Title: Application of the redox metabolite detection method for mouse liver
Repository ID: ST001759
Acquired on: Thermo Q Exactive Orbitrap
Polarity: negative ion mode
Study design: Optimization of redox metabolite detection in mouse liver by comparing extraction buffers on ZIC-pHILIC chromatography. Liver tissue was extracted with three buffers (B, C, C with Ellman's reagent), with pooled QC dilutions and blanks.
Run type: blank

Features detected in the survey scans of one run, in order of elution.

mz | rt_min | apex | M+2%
233.020 | 8.15 | 1.9e4 | -
189.077 | 8.15 | 1.9e4 | -
179.035 | 8.15 | 1.9e4 | -
249.015 | 8.15 | 1.9e4 | -
180.030 | 8.15 | 1.8e4 | -
278.881 | 8.15 | 1.8e4 | -
238.128 | 8.15 | 1.8e4 | -
169.135 | 8.15 | 1.7e4 | -
337.206 | 8.15 | 1.7e4 | -
235.134 | 8.15 | 1.6e4 | -
130.051 | 8.15 | 1.6e4 | -
99.009 | 8.18 | 9.4e4 | -
139.015 | 8.18 | 2.3e4 | -
92.025 | 8.18 | 2.3e4 | -
313.165 | 8.18 | 2.3e4 | -
213.143 | 8.20 | 2.7e4 | -
86.025 | 8.23 | 2.9e4 | -
145.087 | 8.23 | 2.8e4 | -
350.870 | 8.23 | 1.7e4 | -
138.941 | 8.23 | 1.7e4 | -
165.056 | 8.23 | 1.7e4 | -
298.047 | 8.25 | 2.8e4 | -
166.051 | 8.25 | 2.1e4 | -
191.108 | 8.25 | 2.0e4 | -
221.155 | 8.25 | 1.8e4 | -
103.004 | 8.25 | 1.8e4 | -
344.979 | 8.28 | 3.3e4 | -
163.077 | 8.28 | 3.1e4 | -
394.851 | 8.28 | 3.0e4 | -
244.985 | 8.28 | 2.7e4 | -
125.900 | 8.28 | 2.4e4 | -
170.082 | 8.28 | 2.2e4 | -
439.113 | 8.28 | 1.9e4 | -
90.010 | 8.28 | 1.9e4 | -
167.038 | 8.28 | 1.7e4 | -
186.115 | 8.28 | 1.6e4 | -
496.274 | 8.30 | 9.4e4 | -
512.269 | 8.30 | 6.6e4 | -
306.985 | 8.30 | 9.9e4 | -
257.981 | 8.30 | 7.4e4 | -
